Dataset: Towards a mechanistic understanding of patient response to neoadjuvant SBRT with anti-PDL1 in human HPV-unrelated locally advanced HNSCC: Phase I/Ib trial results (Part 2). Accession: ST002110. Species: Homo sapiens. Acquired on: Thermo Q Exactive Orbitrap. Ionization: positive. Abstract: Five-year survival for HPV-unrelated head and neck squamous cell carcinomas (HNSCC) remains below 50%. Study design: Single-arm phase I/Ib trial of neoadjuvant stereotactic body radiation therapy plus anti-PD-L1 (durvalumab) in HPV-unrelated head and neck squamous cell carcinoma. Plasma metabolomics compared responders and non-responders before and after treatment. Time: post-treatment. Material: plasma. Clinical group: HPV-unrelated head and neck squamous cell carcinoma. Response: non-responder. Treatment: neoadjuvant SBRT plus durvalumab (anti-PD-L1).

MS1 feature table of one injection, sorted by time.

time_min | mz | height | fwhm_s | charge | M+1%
3.04 | 81.045 | 8.0e4 | 2 | 1 | 4
3.04 | 140.082 | 4.2e4 | 2 | - | -
3.04 | 71.060 | 1.1e4 | 3 | - | -
3.04 | 110.071 | 6.1e3 | 2 | - | -
3.04 | 152.082 | 6.0e3 | 5 | - | -
3.05 | 82.945 | 2.9e4 | 17 | - | -
3.05 | 91.505 | 3.0e3 | 2 | - | -
3.05 | 135.084 | 2.4e3 | 6 | - | -
3.06 | 105.953 | 1.1e5 | 3 | - | -
3.06 | 80.948 | 9.1e4 | 17 | - | -
3.06 | 121.974 | 2.7e4 | 15 | - | -
3.06 | 125.090 | 1.5e4 | 11 | - | -
3.06 | 139.915 | 1.2e4 | 3 | - | -
3.06 | 796.524 | 1.0e4 | 8 | - | -
3.06 | 138.906 | 7.3e3 | 4 | - | -
3.06 | 864.521 | 6.7e3 | 5 | - | -
3.06 | 540.446 | 5.8e3 | 2 | - | -
3.06 | 79.990 | 5.6e3 | 3 | - | -
3.06 | 122.924 | 5.4e3 | 3 | - | -
3.06 | 123.941 | 5.2e3 | 4 | - | -
3.06 | 140.904 | 3.9e3 | 5 | - | -
3.06 | 759.639 | 3.3e3 | 3 | - | -
3.06 | 148.935 | 3.3e3 | 16 | - | -
3.06 | 190.902 | 2.9e3 | 5 | - | -
3.06 | 880.477 | 2.9e3 | 16 | - | -
3.06 | 226.216 | 2.9e3 | 29 | - | -
3.06 | 179.933 | 2.8e3 | 14 | - | -
3.06 | 226.951 | 2.8e3 | 5 | - | -
3.06 | 106.950 | 2.8e3 | 4 | - | -
3.06 | 231.928 | 2.7e3 | 5 | - | -
3.06 | 212.201 | 2.5e3 | 8 | - | -
3.06 | 225.139 | 2.4e3 | 8 | - | -
3.06 | 120.102 | 2.1e3 | 9 | - | -
3.06 | 185.989 | 2.1e3 | 16 | - | -
3.06 | 132.102 | 1.9e3 | 12 | - | -
3.06 | 240.232 | 1.7e3 | 3 | - | -
3.07 | 570.355 | 7.7e3 | 6 | 1 | 34
3.07 | 795.070 | 3.8e3 | 2 | - | -
3.07 | 592.337 | 2.8e3 | 7 | - | -
3.07 | 819.571 | 2.6e3 | 4 | - | -
3.07 | 482.324 | 2.1e3 | 4 | - | -
3.07 | 216.986 | 1.9e3 | 3 | - | -
3.07 | 198.862 | 1.6e3 | 4 | - | -
3.07 | 123.971 | 9.2e3 | 10 | - | -
3.07 | 496.420 | 7.3e3 | 8 | - | -
3.07 | 203.934 | 6.3e3 | 7 | - | -
3.07 | 148.993 | 3.6e3 | 16 | - | -
3.07 | 132.055 | 3.3e3 | 11 | - | -
3.07 | 478.293 | 3.0e3 | 3 | - | -
3.07 | 112.519 | 2.8e3 | 7 | - | -
3.07 | 181.930 | 2.7e3 | 6 | - | -
3.07 | 153.045 | 2.5e3 | 5 | - | -
3.07 | 293.097 | 2.2e3 | 11 | - | -
3.07 | 248.170 | 2.0e3 | 5 | - | -
3.07 | 144.931 | 1.8e3 | 9 | - | -
3.07 | 187.126 | 1.7e3 | 17 | - | -
3.07 | 151.123 | 1.6e3 | 5 | - | -
3.08 | 140.082 | 3.0e4 | 2 | - | -
3.08 | 179.093 | 1.5e4 | 2 | - | -
3.08 | 452.394 | 6.9e3 | 4 | - | -
3.08 | 457.349 | 4.3e3 | 4 | - | -
3.08 | 551.632 | 1.6e3 | 5 | - | -
3.08 | 183.020 | 1.5e3 | 4 | - | -
3.09 | 413.323 | 4.8e3 | 3 | - | -
3.10 | 369.297 | 8.1e3 | 3 | - | -
3.10 | 296.294 | 1.5e3 | 5 | - | -
3.11 | 364.342 | 8.1e3 | 2 | - | -
3.11 | 215.125 | 2.4e3 | 12 | - | -
3.11 | 290.074 | 1.5e3 | 8 | - | -
3.12 | 522.597 | 1.6e3 | 5 | - | -
3.12 | 252.174 | 1.5e3 | 3 | - | -
3.13 | 482.404 | 2.4e3 | 5 | - | -
3.14 | 75.100 | 5.7e3 | 19 | - | -
3.14 | 143.118 | 3.2e3 | 40 | - | -
3.14 | 299.110 | 3.0e3 | 6 | - | -
3.14 | 326.378 | 2.9e3 | 4 | - | -
3.14 | 145.127 | 2.5e3 | 20 | - | -
3.14 | 125.107 | 2.4e3 | 16 | - | -
3.14 | 285.334 | 2.4e3 | 22 | - | -
3.14 | 814.630 | 1.6e3 | 6 | - | -
3.14 | 526.432 | 1.5e3 | 6 | - | -
3.14 | 113.107 | 1.5e3 | 3 | - | -
3.14 | 105.953 | 1.3e5 | 8 | - | -
3.14 | 80.948 | 7.4e4 | 2 | - | -
3.14 | 140.082 | 4.8e4 | 2 | - | -
3.14 | 82.945 | 2.8e4 | 2 | - | -
3.14 | 179.093 | 2.5e4 | 2 | - | -
3.14 | 121.974 | 2.4e4 | 2 | - | -
3.14 | 136.022 | 1.6e4 | 44 | - | -
3.14 | 100.076 | 1.5e4 | 31 | - | -
3.14 | 104.107 | 1.3e4 | 2 | - | -
3.14 | 100.112 | 1.1e4 | 14 | - | -
3.14 | 152.082 | 1.1e4 | 6 | - | -
3.14 | 123.971 | 1.1e4 | 2 | - | -
3.14 | 135.067 | 7.7e3 | 5 | - | -
3.14 | 149.082 | 7.0e3 | 7 | - | -
3.14 | 122.924 | 6.4e3 | 4 | - | -
3.14 | 794.061 | 6.1e3 | 7 | - | -
3.14 | 79.990 | 5.8e3 | 5 | - | -
3.14 | 120.056 | 4.9e3 | 3 | - | -
3.14 | 94.065 | 4.8e3 | 10 | - | -
3.14 | 848.553 | 2.9e3 | 11 | - | -
3.14 | 240.232 | 2.7e3 | 21 | - | -
3.14 | 103.095 | 2.1e3 | 6 | - | -
3.14 | 90.091 | 2.1e3 | 11 | - | -
3.14 | 87.055 | 2.0e3 | 7 | - | -
3.14 | 172.103 | 1.9e3 | 3 | - | -
3.14 | 212.201 | 1.9e3 | 2 | - | -
3.15 | 139.915 | 8.5e3 | 8 | - | -
3.15 | 173.078 | 7.1e3 | 7 | - | -
3.15 | 328.321 | 3.9e3 | 2 | - | -
3.15 | 368.425 | 3.0e3 | 23 | - | -
3.15 | 135.084 | 3.0e3 | 10 | - | -
3.15 | 112.519 | 2.9e3 | 7 | - | -
3.15 | 145.021 | 2.2e3 | 5 | - | -
3.15 | 394.353 | 2.2e3 | 14 | - | -
3.15 | 214.180 | 2.0e3 | 6 | - | -
3.15 | 279.159 | 1.9e3 | 4 | - | -
3.15 | 130.086 | 1.8e3 | 3 | - | -
3.15 | 138.091 | 1.5e3 | 6 | - | -
3.16 | 145.024 | 1.7e3 | 5 | - | -
3.17 | 380.209 | 6.6e3 | 3 | 1 | 39
3.17 | 200.070 | 3.3e3 | 40 | - | -
3.18 | 119.089 | 2.3e3 | 8 | - | -
3.18 | 86.060 | 1.6e3 | 9 | - | -
3.19 | 112.021 | 2.7e3 | 4 | - | -
3.19 | 547.358 | 2.4e3 | 8 | - | -
3.19 | 768.553 | 2.2e3 | 7 | - | -
3.19 | 173.941 | 2.2e3 | 7 | - | -
3.19 | 818.603 | 1.5e3 | 6 | - | -
3.19 | 82.945 | 2.5e4 | 2 | - | -
3.19 | 807.068 | 3.9e3 | 28 | - | -
3.19 | 568.337 | 3.5e3 | 9 | - | -
3.19 | 502.290 | 2.9e3 | 7 | - | -
3.19 | 818.566 | 2.7e3 | 3 | - | -
3.19 | 192.138 | 2.4e3 | 5 | - | -
3.19 | 891.541 | 2.4e3 | 6 | - | -
3.19 | 754.535 | 1.9e3 | 8 | - | -
3.20 | 774.541 | 2.9e3 | 7 | - | -
3.20 | 70.048 | 2.8e3 | 9 | - | -
3.20 | 178.159 | 2.5e3 | 13 | - | -
3.20 | 91.006 | 2.5e3 | 13 | - | -
3.20 | 125.084 | 2.2e3 | 5 | - | -
3.20 | 252.195 | 1.9e3 | 5 | - | -
3.20 | 145.030 | 1.5e3 | 6 | - | -
3.21 | 81.045 | 9.1e4 | 2 | 1 | 4
3.21 | 84.064 | 5.5e4 | 15 | - | -
3.21 | 140.082 | 4.2e4 | 2 | - | -
3.21 | 99.055 | 3.2e4 | 3 | - | -
3.21 | 98.071 | 1.2e4 | 3 | - | -
3.21 | 71.060 | 9.1e3 | 3 | - | -
3.21 | 310.310 | 6.0e3 | 3 | - | -
3.21 | 109.076 | 5.3e3 | 4 | - | -
3.21 | 72.044 | 3.5e3 | 2 | - | -
3.21 | 112.112 | 2.5e3 | 2 | - | -
3.21 | 72.081 | 1.1e3 | 3 | - | -
3.22 | 86.096 | 1.5e4 | 8 | - | -
3.22 | 141.102 | 4.4e3 | 4 | - | -
3.22 | 106.951 | 3.3e3 | 11 | - | -
3.22 | 615.459 | 3.3e3 | 5 | - | -
3.22 | 224.011 | 3.0e3 | 16 | - | -
3.22 | 816.586 | 3.0e3 | 8 | - | -
3.22 | 727.564 | 2.9e3 | 3 | - | -
3.22 | 468.420 | 2.7e3 | 13 | - | -
3.22 | 231.251 | 2.7e3 | 3 | - | -
3.22 | 790.623 | 2.4e3 | 5 | - | -
3.22 | 221.870 | 2.1e3 | 3 | - | -
3.22 | 252.174 | 1.9e3 | 6 | - | -
3.22 | 110.522 | 1.6e3 | 8 | - | -
3.22 | 216.986 | 1.4e3 | 3 | - | -
3.23 | 227.015 | 1.7e3 | 3 | - | -
3.24 | 833.648 | 1.6e3 | 4 | - | -
3.24 | 116.070 | 1.4e3 | 6 | - | -
3.25 | 783.068 | 2.9e3 | 7 | - | -
3.25 | 112.021 | 2.6e3 | 8 | - | -
3.25 | 135.003 | 2.6e3 | 8 | - | -
3.25 | 806.059 | 2.1e3 | 3 | - | -
3.25 | 107.070 | 2.0e3 | 11 | - | -
3.25 | 482.405 | 1.2e3 | 2 | - | -
3.25 | 807.633 | 2.1e3 | 6 | - | -
3.25 | 482.360 | 1.9e3 | 11 | - | -
3.26 | 90.507 | 3.8e3 | 3 | - | -
3.26 | 781.052 | 3.1e3 | 13 | - | -
3.26 | 790.572 | 2.0e3 | 5 | - | -
3.27 | 224.988 | 2.9e3 | 10 | - | -
3.27 | 629.194 | 2.1e3 | 2 | - | -
3.27 | 200.237 | 1.4e3 | 3 | - | -
3.28 | 543.324 | 4.8e4 | 15 | - | -
3.28 | 558.295 | 8.6e3 | 13 | 1 | 48
3.28 | 602.277 | 6.5e3 | 18 | - | -
3.28 | 582.261 | 4.1e3 | 14 | - | -
3.28 | 819.571 | 3.5e3 | 16 | - | -
3.28 | 643.248 | 3.5e3 | 2 | - | -
3.28 | 130.533 | 3.2e3 | 12 | - | -
3.28 | 858.596 | 2.9e3 | 7 | - | -
3.28 | 171.185 | 2.6e3 | 4 | - | -
3.28 | 130.095 | 2.5e3 | 20 | - | -
3.28 | 835.664 | 2.3e3 | 8 | - | -
3.29 | 110.020 | 1.6e4 | 11 | - | -
3.29 | 154.990 | 5.6e3 | 33 | - | -
3.29 | 214.180 | 2.0e3 | 7 | - | -
3.29 | 123.100 | 1.5e3 | 6 | - | -
3.30 | 104.107 | 1.3e4 | 3 | - | -
3.30 | 167.093 | 5.4e3 | 2 | - | -
3.30 | 85.076 | 4.7e3 | 5 | - | -
3.30 | 123.055 | 2.4e3 | 11 | - | -
3.31 | 74.060 | 1.4e4 | 30 | - | -
3.31 | 158.154 | 4.0e3 | 27 | - | -
3.31 | 787.667 | 3.5e3 | 9 | - | -
3.31 | 786.655 | 3.0e3 | 9 | - | -
3.31 | 206.894 | 2.1e3 | 9 | - | -
3.31 | 184.112 | 2.1e3 | 12 | - | -
3.31 | 145.033 | 2.0e3 | 17 | - | -
3.31 | 132.102 | 2.0e3 | 8 | - | -
3.31 | 132.987 | 1.7e3 | 8 | - | -
3.31 | 584.259 | 1.5e3 | 5 | - | -
3.31 | 84.057 | 8.2e3 | 6 | - | -
3.31 | 132.032 | 2.4e3 | 14 | - | -
3.31 | 144.934 | 2.0e3 | 4 | - | -
3.31 | 144.942 | 1.4e3 | 4 | - | -
3.32 | 68.050 | 5.2e3 | 4 | - | -
3.32 | 125.084 | 2.7e3 | 7 | - | -
3.32 | 202.109 | 2.6e3 | 3 | - | -
3.32 | 86.060 | 2.1e3 | 4 | - | -
3.32 | 138.995 | 2.1e3 | 21 | - | -
3.32 | 94.053 | 2.0e3 | 10 | - | -
3.32 | 102.055 | 1.9e3 | 4 | - | -
3.32 | 79.029 | 1.8e3 | 7 | - | -
3.32 | 185.988 | 1.5e3 | 7 | - | -
3.33 | 81.045 | 1.2e5 | 2 | 1 | 5
3.33 | 140.082 | 6.8e4 | 3 | 1 | 6
3.33 | 99.055 | 4.9e4 | 2 | - | -
3.33 | 179.093 | 2.9e4 | 5 | 1 | 9
3.33 | 100.063 | 2.7e4 | 3 | - | -
3.33 | 163.098 | 2.6e4 | 3 | - | -
3.33 | 122.071 | 2.5e4 | 3 | - | -
3.33 | 95.060 | 2.2e4 | 4 | - | -
3.33 | 98.071 | 1.7e4 | 3 | - | -
3.33 | 136.087 | 1.3e4 | 3 | - | -
3.33 | 138.066 | 1.3e4 | 4 | - | -
3.33 | 161.082 | 1.2e4 | 3 | - | -
3.33 | 124.050 | 1.1e4 | 3 | - | -
3.33 | 120.056 | 9.4e3 | 3 | - | -
3.33 | 544.326 | 7.0e3 | 13 | - | -
3.33 | 110.071 | 6.8e3 | 3 | - | -
3.33 | 152.082 | 6.4e3 | 5 | - | -
3.33 | 149.082 | 5.9e3 | 8 | - | -
3.33 | 642.246 | 5.8e3 | 10 | - | -
3.33 | 134.071 | 5.3e3 | 6 | - | -
3.33 | 137.082 | 5.1e3 | 6 | - | -
3.33 | 175.098 | 5.0e3 | 4 | - | -
3.33 | 135.079 | 4.8e3 | 4 | - | -
3.33 | 160.074 | 4.7e3 | 4 | - | -
3.33 | 200.093 | 4.5e3 | 4 | - | -
3.33 | 147.066 | 4.1e3 | 5 | - | -
3.33 | 150.066 | 3.8e3 | 6 | - | -
3.33 | 114.074 | 3.6e3 | 4 | - | -
3.33 | 121.063 | 3.3e3 | 6 | - | -
3.33 | 76.039 | 3.2e3 | 3 | - | -
3.33 | 177.077 | 3.2e3 | 5 | - | -
3.33 | 218.103 | 3.1e3 | 6 | - | -
3.33 | 75.055 | 3.0e3 | 7 | - | -
3.33 | 602.253 | 3.0e3 | 7 | - | -
3.33 | 197.103 | 2.9e3 | 6 | - | -
3.33 | 126.066 | 2.5e3 | 6 | - | -
3.33 | 206.104 | 2.1e3 | 2 | - | -
3.33 | 603.280 | 2.0e3 | 5 | - | -
3.33 | 592.336 | 1.9e3 | 5 | - | -
3.33 | 177.113 | 1.8e3 | 4 | - | -
3.33 | 202.159 | 1.6e3 | 3 | - | -
3.34 | 71.060 | 1.4e4 | 3 | - | -
3.34 | 174.090 | 3.1e3 | 17 | - | -
3.34 | 205.017 | 3.0e3 | 12 | - | -
3.34 | 123.055 | 2.9e3 | 10 | - | -
3.34 | 129.066 | 2.0e3 | 7 | - | -
3.34 | 611.312 | 1.7e3 | 6 | - | -
3.34 | 79.042 | 1.5e3 | 4 | - | -
3.35 | 172.956 | 3.5e3 | 12 | - | -
3.35 | 658.238 | 3.0e3 | 16 | - | -
3.35 | 182.018 | 2.2e3 | 8 | - | -
3.36 | 600.280 | 1.8e4 | 14 | 1 | 32
3.36 | 195.993 | 2.9e3 | 34 | - | -
3.36 | 145.023 | 2.5e3 | 7 | - | -
3.36 | 231.251 | 2.2e3 | 12 | - | -
3.36 | 252.195 | 2.2e3 | 5 | - | -
3.36 | 218.920 | 2.1e3 | 5 | - | -
3.36 | 710.234 | 2.1e3 | 12 | - | -
3.36 | 227.015 | 2.0e3 | 5 | - | -
3.36 | 139.050 | 1.6e3 | 5 | - | -
3.37 | 542.321 | 1.7e5 | 14 | - | -
3.37 | 110.020 | 1.9e4 | 23 | - | -
3.37 | 366.373 | 1.5e4 | 4 | 1 | 26
3.37 | 570.354 | 5.2e3 | 13 | - | -
3.37 | 526.347 | 4.8e3 | 17 | - | -
3.37 | 523.348 | 3.7e3 | 15 | - | -
3.37 | 282.168 | 3.3e3 | 24 | - | -
3.37 | 119.090 | 2.7e3 | 5 | - | -
3.37 | 290.074 | 2.2e3 | 3 | - | -
3.37 | 185.007 | 1.9e3 | 7 | - | -
3.38 | 81.045 | 9.5e4 | 3 | - | -
3.38 | 99.055 | 2.5e4 | 3 | - | -
3.38 | 98.071 | 1.4e4 | 2 | - | -
3.38 | 71.060 | 1.4e4 | 3 | - | -
3.38 | 793.052 | 4.0e3 | 14 | - | -
3.38 | 661.436 | 3.2e3 | 18 | - | -
3.38 | 132.055 | 2.8e3 | 9 | - | -
3.38 | 230.140 | 2.0e3 | 7 | - | -
3.38 | 257.167 | 2.0e3 | 5 | - | -
3.38 | 144.939 | 1.8e3 | 4 | - | -
3.38 | 91.505 | 2.3e3 | 3 | - | -
3.38 | 110.521 | 2.2e3 | 5 | - | -
3.38 | 184.133 | 2.0e3 | 10 | - | -
3.39 | 367.991 | 2.4e3 | 3 | - | -
3.39 | 112.519 | 2.1e3 | 13 | - | -
3.39 | 717.590 | 2.0e3 | 5 | - | -
3.39 | 583.265 | 1.7e3 | 6 | - | -
3.39 | 167.999 | 1.5e3 | 5 | - | -
3.41 | 109.022 | 2.0e3 | 8 | - | -
3.42 | 310.310 | 2.2e4 | 3 | 1 | 17
3.42 | 90.091 | 2.1e3 | 11 | - | -
3.43 | 105.953 | 1.8e5 | 14 | - | -
3.43 | 82.945 | 5.1e4 | 20 | - | -
3.43 | 239.118 | 4.7e4 | 49 | - | -
3.43 | 104.107 | 1.6e4 | 2 | - | -
3.43 | 822.538 | 5.2e3 | 3 | - | -
3.43 | 794.060 | 4.6e3 | 3 | - | -
3.43 | 254.247 | 4.0e3 | 6 | - | -
3.43 | 198.862 | 4.0e3 | 12 | - | -
3.43 | 98.919 | 3.5e3 | 2 | - | -
3.43 | 136.062 | 3.1e3 | 42 | - | -
3.43 | 225.138 | 3.0e3 | 22 | - | -
3.43 | 796.617 | 2.7e3 | 18 | - | -
3.43 | 112.021 | 2.6e3 | 4 | - | -
3.43 | 482.404 | 2.6e3 | 8 | - | -
3.43 | 891.543 | 2.5e3 | 3 | - | -
3.43 | 743.575 | 1.9e3 | 5 | - | -
3.43 | 298.346 | 1.2e3 | 4 | - | -
3.43 | 72.081 | 9.6e2 | 5 | - | -
3.44 | 122.924 | 5.9e3 | 8 | - | -
3.44 | 123.941 | 3.8e3 | 7 | - | -
3.44 | 214.253 | 2.9e3 | 19 | - | -
3.44 | 148.981 | 2.9e3 | 11 | - | -
3.44 | 145.127 | 2.3e3 | 3 | - | -
3.44 | 840.509 | 5.4e3 | 4 | - | -
3.44 | 782.060 | 5.0e3 | 16 | 1 | 57
3.44 | 131.962 | 4.4e3 | 13 | - | -
3.44 | 808.075 | 3.2e3 | 7 | - | -
3.44 | 174.090 | 2.4e3 | 5 | - | -
3.44 | 137.107 | 2.3e3 | 6 | - | -
3.44 | 252.174 | 2.3e3 | 6 | - | -
3.44 | 821.528 | 2.3e3 | 4 | - | -
3.44 | 745.556 | 1.8e3 | 3 | - | -
3.44 | 760.636 | 1.7e3 | 3 | - | -
3.45 | 122.071 | 1.3e4 | 3 | - | -
3.45 | 145.032 | 3.3e3 | 7 | - | -
3.45 | 144.933 | 3.3e3 | 11 | - | -
3.45 | 91.504 | 2.5e3 | 4 | - | -
3.45 | 766.535 | 2.2e3 | 8 | - | -
3.45 | 795.066 | 1.7e3 | 4 | - | -
3.46 | 140.082 | 4.7e4 | 3 | - | -
3.46 | 179.093 | 2.7e4 | 3 | - | -
3.46 | 99.055 | 2.0e4 | 3 | - | -
3.46 | 71.060 | 8.0e3 | 2 | - | -
3.46 | 148.087 | 6.2e3 | 14 | - | -
3.46 | 112.021 | 2.1e3 | 5 | - | -
3.47 | 638.336 | 3.4e4 | 3 | 1 | 37
3.47 | 643.291 | 2.4e4 | 3 | 1 | 34
3.47 | 724.258 | 1.8e4 | 3 | 1 | 44
3.47 | 621.310 | 1.8e4 | 3 | 1 | 32
3.47 | 666.367 | 8.5e3 | 4 | - | -
3.47 | 820.525 | 2.7e3 | 11 | - | -
3.47 | 617.475 | 2.4e3 | 4 | - | -
3.47 | 133.033 | 1.7e3 | 4 | - | -
3.48 | 90.507 | 4.4e3 | 13 | - | -
3.49 | 820.490 | 2.8e3 | 10 | - | -
3.49 | 296.295 | 2.8e3 | 8 | - | -
3.49 | 123.100 | 2.4e3 | 9 | - | -
3.49 | 198.017 | 2.0e3 | 3 | - | -
3.49 | 130.533 | 2.0e3 | 9 | - | -
3.50 | 336.326 | 1.3e4 | 3 | - | -
3.50 | 144.837 | 3.5e3 | 21 | - | -
3.50 | 727.565 | 2.8e3 | 11 | - | -
3.50 | 219.873 | 2.7e3 | 18 | - | -
3.50 | 146.832 | 2.2e3 | 5 | - | -
3.50 | 185.007 | 1.8e3 | 3 | - | -
3.50 | 787.665 | 1.8e3 | 3 | - | -
3.50 | 173.941 | 3.0e3 | 15 | - | -
3.50 | 137.096 | 2.8e3 | 42 | - | -
3.50 | 781.053 | 2.5e3 | 3 | - | -
3.50 | 145.023 | 2.5e3 | 3 | - | -
3.50 | 184.112 | 1.7e3 | 5 | - | -
3.51 | 171.943 | 7.1e3 | 13 | - | -
3.51 | 129.958 | 6.0e3 | 5 | - | -
3.51 | 795.067 | 3.0e3 | 3 | - | -
3.51 | 145.033 | 2.7e3 | 9 | - | -
3.51 | 218.919 | 2.7e3 | 4 | - | -
3.51 | 290.074 | 2.7e3 | 3 | - | -
3.51 | 755.539 | 2.1e3 | 9 | - | -
3.52 | 80.948 | 2.1e5 | 21 | - | -
3.52 | 783.068 | 3.2e3 | 13 | - | -
